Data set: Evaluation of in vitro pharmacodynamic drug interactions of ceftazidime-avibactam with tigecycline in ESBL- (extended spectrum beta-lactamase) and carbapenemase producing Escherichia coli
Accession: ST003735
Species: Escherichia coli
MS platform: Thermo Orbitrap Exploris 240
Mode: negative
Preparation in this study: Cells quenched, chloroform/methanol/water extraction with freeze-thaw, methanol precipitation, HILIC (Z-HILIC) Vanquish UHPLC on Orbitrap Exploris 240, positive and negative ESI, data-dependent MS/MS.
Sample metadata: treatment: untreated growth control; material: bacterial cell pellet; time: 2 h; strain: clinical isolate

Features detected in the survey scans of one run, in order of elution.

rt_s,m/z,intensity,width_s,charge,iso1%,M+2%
49,211.1705,1.2e6,6,-,-,-
49,83.0584,9.9e5,3,-,-,-
49,149.0610,5.9e5,5,-,-,-
49,323.1687,4.5e5,4,-,-,-
49,299.1497,4.4e5,8,-,-,-
49,247.1705,4.4e5,9,-,-,-
49,313.2751,4.0e5,4,-,-,-
49,83.1699,3.8e5,6,-,-,-
49,123.9022,3.0e5,14,-,-,-
49,327.2907,2.7e5,6,-,-,-
49,771.5176,2.5e5,4,-,-,-
49,433.2450,2.4e5,5,-,-,-
49,226.1816,2.2e5,3,-,-,-
49,327.2542,2.1e5,8,-,-,-
49,315.1451,2.1e5,7,-,-,-
49,731.4864,1.7e6,6,1,40,-
49,299.2593,1.4e6,5,1,25,-
49,195.1392,8.2e5,6,-,-,-
49,303.1813,4.3e5,6,-,-,-
49,82.8345,2.8e5,5,-,-,-
49,267.1967,2.5e5,11,-,-,-
49,263.1865,2.4e5,3,-,-,-
49,80.0553,2.3e5,4,-,-,-
49,293.2123,2.1e5,4,-,-,-
50,705.4706,2.2e6,5,1,46,-
50,691.4550,2.0e6,6,1,40,-
50,269.2124,2.0e6,5,1,18,-
50,717.4708,1.6e6,6,1,44,-
50,707.4869,1.4e6,7,1,42,14
50,787.5487,1.0e6,8,1,49,18
50,283.2280,7.3e5,6,-,-,-
50,79.9438,6.8e5,6,-,-,-
50,295.2279,6.4e5,7,1,22,-
50,665.4397,5.0e5,5,1,41,-
50,261.1498,3.2e5,4,-,-,-
50,574.4225,2.8e5,3,-,-,-
50,379.2343,2.7e5,5,-,-,-
50,85.9491,2.4e5,6,-,-,-
50,347.1718,2.2e5,7,-,-,-
50,285.2072,1.6e5,7,-,-,-
50,245.1759,1.6e5,3,-,-,-
50,273.1710,1.3e5,6,-,-,-
50,141.0923,1.3e5,6,-,-,-
51,255.1968,2.0e6,4,1,13,-
51,722.5056,7.0e5,9,1,33,-
51,679.4552,4.7e5,6,-,-,-
51,253.1810,4.3e5,4,-,-,-
51,421.2449,4.3e5,6,-,-,-
51,287.1865,4.3e5,6,-,-,-
51,285.2436,4.1e5,9,-,-,-
51,81.5011,3.8e5,5,-,-,-
51,247.1916,3.7e5,4,-,-,-
51,257.1396,3.7e5,4,-,-,-
51,763.5129,3.6e5,7,-,-,-
51,285.1344,3.1e5,3,-,-,-
51,311.2229,2.7e5,6,-,-,-
51,275.1250,2.2e5,3,-,-,-
51,211.0978,2.0e5,5,-,-,-
51,325.2385,1.8e5,6,-,-,-
51,291.1452,1.8e5,4,-,-,-
51,153.0923,1.6e5,4,-,-,-
51,329.1974,1.0e5,5,-,-,-
51,311.1866,1.5e6,3,1,14,-
51,271.2280,1.4e6,3,1,17,-
51,305.1607,8.6e5,4,1,12,-
51,99.0453,8.1e5,4,-,-,-
51,241.1083,6.8e5,3,-,-,-
51,257.2123,5.4e5,3,-,-,-
51,97.0660,5.1e5,4,-,-,-
51,321.1556,5.1e5,4,-,-,-
51,195.1028,4.3e5,4,-,-,-
51,289.1658,4.2e5,5,-,-,-
51,137.0609,4.1e5,4,-,-,-
51,321.1921,3.8e5,5,-,-,-
51,95.0503,3.8e5,4,-,-,-
51,111.0453,3.7e5,5,-,-,-
51,313.2385,3.3e5,6,-,-,-
51,251.1290,3.2e5,5,-,-,-
51,283.1916,2.8e5,4,-,-,-
51,207.1392,2.3e5,9,-,-,-
51,303.1451,2.1e5,6,-,-,-
51,319.1763,2.1e5,6,-,-,-
51,377.2187,1.7e5,6,-,-,-
51,87.0088,1.7e5,6,-,-,-
51,148.9528,1.6e5,4,-,-,-
51,213.1134,1.4e5,4,-,-,-
51,341.1377,1.1e5,4,-,-,-
52,113.0609,2.0e6,5,-,-,-
52,183.1392,1.2e6,4,-,-,-
52,363.2030,8.9e5,4,1,24,-
52,298.0247,7.6e5,3,-,-,-
52,243.1967,6.9e5,4,-,-,-
52,241.1811,6.7e5,3,-,-,-
52,277.1446,5.2e5,4,-,-,-
52,379.1981,5.1e5,4,-,-,-
52,236.1055,5.0e5,3,-,-,-
52,229.1447,3.7e5,4,-,-,-
52,229.1810,3.4e5,3,-,-,-
52,305.1970,2.9e5,9,-,-,-
52,333.1561,2.8e5,3,-,-,-
52,139.0766,2.4e5,4,-,-,-
52,275.1502,2.1e5,4,-,-,-
52,269.1759,2.0e5,8,-,-,-
52,243.1604,1.8e5,5,-,-,-
52,247.1553,1.6e5,4,-,-,-
52,263.1653,1.5e5,4,-,-,-
52,335.1715,1.3e5,4,-,-,-
52,479.2866,1.3e5,5,-,-,-
52,196.1426,9.9e4,5,-,-,-
52,167.1079,8.3e4,5,-,-,-
53,169.1236,1.1e6,3,1,13,-
53,269.1396,9.6e5,3,-,-,-
53,76.4999,5.8e5,2,-,-,-
53,227.1654,5.4e5,3,-,-,-
53,281.1760,3.6e5,4,-,-,-
53,241.1447,3.0e5,10,-,-,-
53,469.3649,2.7e5,3,-,-,-
53,315.1817,2.6e5,4,-,-,-
53,183.1028,2.5e5,6,-,-,-
53,297.1709,2.5e5,4,-,-,-
53,255.1604,2.3e5,6,-,-,-
53,315.2541,1.8e5,4,-,-,-
53,231.1603,1.6e5,3,-,-,-
53,266.0745,1.5e5,5,-,-,-
53,121.0296,1.3e5,24,-,-,-
53,249.1133,1.4e6,2,-,-,-
53,213.1498,1.2e6,3,-,-,-
53,478.2941,1.2e6,2,1,24,-
53,509.2884,9.7e5,3,-,-,-
53,209.1549,9.0e5,3,1,11,-
53,452.2786,8.1e5,2,1,19,-
53,155.1079,7.8e5,3,-,-,-
53,483.2729,7.6e5,2,-,-,-
53,464.2784,6.0e5,2,-,-,-
53,266.0785,3.4e5,6,-,-,-
53,451.2663,3.4e5,2,-,-,-
53,165.0228,3.0e5,17,-,-,-
53,199.1341,2.8e5,6,-,-,-
53,215.1654,2.7e5,3,-,-,-
53,448.2741,2.6e5,2,-,-,-
53,173.1185,2.3e5,3,-,-,-
53,185.1184,2.2e5,3,-,-,-
53,187.1341,2.0e5,4,-,-,-
53,267.0719,1.8e5,3,-,-,-
53,420.2428,1.7e5,2,-,-,-
53,200.9995,1.6e5,3,-,-,-
53,261.1344,1.6e5,3,-,-,-
53,201.1498,1.5e5,5,-,-,-
53,219.1028,1.5e5,2,-,-,-
53,251.0595,1.3e5,2,-,-,-
54,674.4760,1.5e6,8,1,35,-
54,700.4916,1.3e6,8,1,42,-
54,686.4760,1.2e6,8,1,46,-
54,676.4924,8.2e5,8,-,-,-
54,634.4452,6.2e5,7,1,42,-
54,691.5113,5.7e5,8,1,25,-
54,756.5537,2.9e5,9,1,53,-
54,632.4295,2.6e5,4,1,40,-
54,648.4607,2.5e5,7,1,50,-
54,79.3906,2.2e5,8,-,-,-
54,416.3752,1.7e5,4,-,-,-
54,704.4861,1.2e5,6,-,-,-
54,732.5181,1.1e5,4,-,-,-
54,745.5583,1.1e5,9,-,-,-
54,313.0359,8.4e4,11,-,-,-
54,847.4416,8.3e4,6,-,-,-
54,730.5396,1.5e6,9,-,-,-
54,78.0572,4.8e5,5,-,-,-
54,719.5296,2.7e5,9,-,-,-
54,76.6114,2.3e5,6,-,-,-
54,74.0329,2.0e5,19,-,-,-
54,78.1687,1.5e5,8,-,-,-
54,73.6093,1.2e5,6,-,-,-
54,764.5423,9.3e4,6,-,-,-
56,690.5069,8.7e5,6,-,-,-
56,677.4952,3.4e5,8,-,-,-
56,191.0199,1.8e5,8,-,-,-
56,718.5294,1.4e6,9,-,-,-
56,731.5424,6.6e5,9,-,-,-
56,79.6145,4.2e5,6,-,-,-
56,79.7260,1.4e5,8,-,-,-
56,688.5306,1.3e5,6,-,-,-
56,747.5615,1.1e5,4,-,-,-
56,62.0215,9.4e4,24,-,-,-
56,82.5052,9.1e4,6,-,-,-
56,665.4848,7.4e4,4,-,-,-
56,285.1708,6.9e4,3,-,-,-
57,179.0383,2.6e5,11,-,-,-
57,137.1046,9.9e4,6,-,-,-
57,271.1665,7.6e4,11,-,-,-
58,306.0767,1.3e5,9,-,-,-
58,732.5451,1.7e5,9,-,-,-
58,485.0690,1.1e5,15,-,-,-
59,141.0171,8.7e5,8,1,6,-
59,201.0256,2.0e5,9,1,17,-
59,136.8632,8.7e4,5,-,-,-
60,249.1358,1.2e5,11,-,-,-
61,141.0171,9.8e5,30,-,-,-
61,156.9910,2.1e5,26,-,-,-
61,127.0014,9.2e4,23,-,-,-
62,61.9884,1.6e6,8,-,-,-
63,135.8949,1.2e5,12,-,-,-
63,403.1841,8.2e4,8,-,-,-
64,340.1882,2.4e5,11,-,-,-
64,376.1651,1.9e5,11,1,17,33
66,61.0183,2.1e6,2,-,-,-
66,134.8948,1.2e6,18,-,-,-
66,136.8918,4.1e5,16,-,-,-
66,158.9393,7.5e4,18,-,-,-
68,230.9826,9.5e4,15,-,-,-
69,236.9530,8.9e4,10,-,-,-
69,61.9884,1.6e6,9,-,-,-
70,61.0181,2.1e6,14,-,-,-
70,106.0412,1.8e6,5,-,-,-
71,167.8369,8.4e5,10,-,-,-
71,169.8339,7.9e5,9,-,-,-
71,171.8320,3.2e5,9,-,-,-
71,173.8293,1.2e5,9,-,-,-
71,338.1977,1.1e5,10,-,-,-
72,352.2135,3.0e5,29,-,-,-
72,160.9357,1.0e5,10,-,-,-
72,136.8634,9.9e4,9,-,-,-
73,61.9884,2.1e6,2,-,-,-
74,194.9060,3.8e5,9,-,-,-
75,277.0598,8.0e4,24,-,-,-
75,186.9738,7.9e4,6,-,-,-
75,136.8633,7.5e4,6,-,-,-
76,172.9581,1.1e6,13,-,-,-
76,97.0408,6.5e5,8,-,-,-
76,239.1262,2.3e5,4,-,-,-
76,133.9919,9.9e4,41,-,-,-
76,784.5103,7.3e4,10,-,-,-
76,127.0511,6.9e4,4,-,-,-
76,133.0521,7.5e5,3,-,-,-
76,196.9945,5.1e5,12,-,-,-
76,154.9476,3.3e5,11,-,-,-
76,253.1115,3.0e5,4,1,17,-
76,328.1688,1.8e5,12,-,-,-
76,363.1850,1.2e5,3,-,-,-
76,174.9549,1.0e5,12,-,-,-
76,705.5163,1.0e5,18,-,-,-
76,316.9824,9.7e4,12,-,-,-
76,648.4610,8.7e4,16,-,-,-
76,106.0381,8.5e4,8,-,-,-
76,108.9964,7.4e4,4,-,-,-
77,166.9839,1.2e5,16,-,-,-
77,311.9017,1.1e5,13,-,-,-
77,232.9791,9.5e4,13,-,-,-
78,145.0521,1.4e6,4,-,-,-
78,179.0383,5.2e5,21,-,-,-
78,130.9443,2.4e5,12,-,-,-
78,257.9608,1.5e5,11,-,-,-
78,314.9280,1.2e5,12,-,-,-
78,173.9577,1.1e5,7,-,-,-
78,770.4946,9.5e4,16,-,-,-
78,125.9001,8.0e4,4,-,-,-
78,132.0569,8.8e5,7,-,-,-
78,147.0678,6.2e5,7,-,-,-
78,96.0568,3.1e5,12,-,-,-
78,123.0565,2.9e5,7,-,-,-
78,106.0388,2.1e5,4,-,-,-
78,293.1800,1.9e5,6,-,-,-
78,106.0560,1.5e5,4,-,-,-
78,298.0248,1.3e5,12,-,-,-
78,142.0412,1.1e5,12,-,-,-
78,319.2315,8.5e4,11,-,-,-
78,156.0053,7.6e4,6,-,-,-
79,107.0445,1.9e6,7,-,-,-
79,92.0255,1.5e6,6,-,-,-
79,109.0408,1.5e6,7,-,-,-
79,131.0365,1.3e6,6,-,-,-
79,232.9248,1.2e6,12,-,-,-
79,129.0559,1.2e6,9,-,-,-
79,124.0518,1.1e6,5,-,-,-
79,120.0569,9.3e5,7,-,-,-
79,68.0143,7.6e5,7,-,-,-
79,67.0302,6.5e5,5,-,-,-
79,65.9986,5.9e5,5,-,-,-
79,90.0098,5.9e5,4,-,-,-
79,82.0411,5.8e5,7,-,-,-
79,99.0201,5.7e5,4,-,-,-
79,122.0361,5.3e5,6,-,-,-
79,136.0518,4.9e5,12,-,-,-
79,134.0361,4.4e5,12,-,-,-
79,82.0299,3.8e5,7,-,-,-
79,110.0361,3.4e5,5,-,-,-
79,138.0674,3.2e5,12,-,-,-
79,150.0675,2.9e5,7,-,-,-
79,95.0252,2.8e5,7,-,-,-
79,108.0568,2.0e5,12,-,-,-
79,120.0205,2.0e5,5,-,-,-
79,80.0255,1.9e5,9,-,-,-
79,106.0267,1.7e5,3,-,-,-
79,75.0088,1.6e5,22,-,-,-
79,165.0784,1.6e5,19,-,-,-
79,221.0309,1.5e5,12,-,-,-
79,379.2528,1.5e5,15,-,-,-
79,117.0206,1.5e5,2,-,-,-
79,249.1498,1.4e5,6,-,-,-
79,134.0555,1.3e5,7,-,-,-
79,178.0624,1.2e5,7,-,-,-
79,140.0467,1.1e5,6,-,-,-
79,353.2168,1.0e5,18,-,-,-
79,106.0443,9.7e4,3,-,-,-
79,115.0514,9.2e4,7,-,-,-
79,84.0205,8.6e4,11,-,-,-
79,367.3588,7.5e4,8,-,-,-
80,66.0098,6.8e5,4,-,-,-
80,310.9022,5.5e5,10,-,-,-
80,69.0095,4.4e5,5,-,-,-
80,100.9337,3.3e5,19,-,-,-
80,334.9388,2.5e5,10,1,26,-
80,292.9461,2.0e5,10,-,-,-
80,234.9216,1.5e5,7,-,-,-
80,280.9977,1.3e5,10,-,-,-
80,293.8913,1.2e5,11,-,-,-
80,135.0314,1.0e5,10,-,-,-
80,63.9927,9.0e4,20,-,-,-
80,223.0285,8.6e4,26,-,-,-
80,284.9692,8.6e4,11,-,-,-
80,299.0082,8.2e4,7,-,-,-
80,94.0048,7.2e4,6,-,-,-
80,139.0515,6.8e4,6,-,-,-
80,339.2003,1.8e6,20,1,21,-
80,256.9613,9.4e5,11,-,-,-
80,265.1481,8.0e5,21,-,-,-
80,292.8917,5.9e5,10,-,-,-
80,114.9364,3.6e5,6,-,-,-
80,166.0545,3.2e5,18,-,-,-
80,233.9244,2.1e5,9,-,-,-
80,309.1748,2.1e5,11,-,-,-
80,219.1028,1.7e5,5,-,-,-
80,353.2010,1.6e5,18,-,-,-
80,119.0364,1.5e5,7,-,-,-
80,235.1215,1.4e5,36,-,-,-
80,258.9580,1.1e5,11,-,-,-
80,98.0361,9.7e4,12,-,-,-
80,294.8884,8.7e4,11,-,-,-
80,137.0470,8.6e4,9,-,-,-
80,140.9863,7.8e4,21,-,-,-
80,119.0252,7.6e4,9,-,-,-
80,61.0205,7.1e4,8,-,-,-
80,374.8951,6.9e4,9,-,-,-
81,108.0204,4.9e5,4,-,-,-
81,104.0256,3.8e5,4,-,-,-
81,351.2215,2.9e5,13,-,-,-
81,715.0033,1.5e5,16,-,-,-
81,86.0248,1.1e5,6,-,-,-
81,115.0151,1.0e5,9,-,-,-
81,393.2685,9.9e4,9,-,-,-
81,420.9757,7.8e4,11,-,-,-
81,132.0205,7.5e4,4,-,-,-
81,313.0787,7.4e4,19,-,-,-
81,381.2322,7.0e4,13,-,-,-
81,180.0781,7.2e4,10,-,-,-
82,208.9348,1.2e5,15,-,-,-
82,473.2830,7.7e4,8,-,-,-
82,176.0831,6.8e4,11,-,-,-
83,119.0171,7.6e5,21,-,-,-
83,94.9807,4.9e5,20,-,-,-
83,305.2158,3.3e5,13,-,-,-
83,239.0959,2.1e5,2,-,-,-
83,225.1110,1.7e5,4,-,-,-
83,349.1693,1.1e5,4,-,-,-
83,83.0585,7.0e4,4,-,-,-
83,342.9983,8.7e4,13,-,-,-
84,133.0522,1.3e6,4,-,-,-
84,147.0678,8.4e5,4,-,-,-
84,161.0835,4.2e5,10,-,-,-
84,700.9882,3.5e5,19,-,-,-
84,673.9643,3.4e5,19,-,-,-
84,155.1080,3.2e5,5,-,-,-
84,135.0678,2.7e5,4,-,-,-
84,134.0599,2.4e5,9,-,-,-
84,146.0726,2.4e5,4,-,-,-
84,119.0364,1.5e5,4,-,-,-
84,162.9827,1.4e5,8,-,-,-
84,315.2543,1.4e5,5,-,-,-
84,299.2593,1.4e5,11,-,-,-
84,146.0362,1.3e5,11,-,-,-
84,94.0411,1.1e5,12,-,-,-
84,323.1689,1.0e5,13,-,-,-
84,227.1654,8.0e4,17,-,-,-
85,145.0522,2.1e6,3,1,7,-
85,297.1531,1.5e6,11,1,18,5
85,92.0255,1.3e6,3,-,-,-
85,91.0303,1.3e6,3,-,-,-
85,109.0409,1.3e6,3,1,6,-
85,120.0569,1.0e6,4,-,-,-
85,132.0569,1.0e6,4,-,-,-
85,163.0628,9.7e5,4,-,-,-
85,130.0412,8.9e5,3,1,11,-
85,124.0518,8.8e5,4,-,-,-
85,121.0521,8.4e5,4,-,-,-
85,118.0413,8.3e5,4,-,-,-
85,65.9986,6.2e5,3,-,-,-
85,116.0256,4.4e5,3,-,-,-
85,148.0519,4.1e5,3,-,-,-
85,104.0256,3.8e5,4,-,-,-
85,105.0460,3.8e5,11,-,-,-
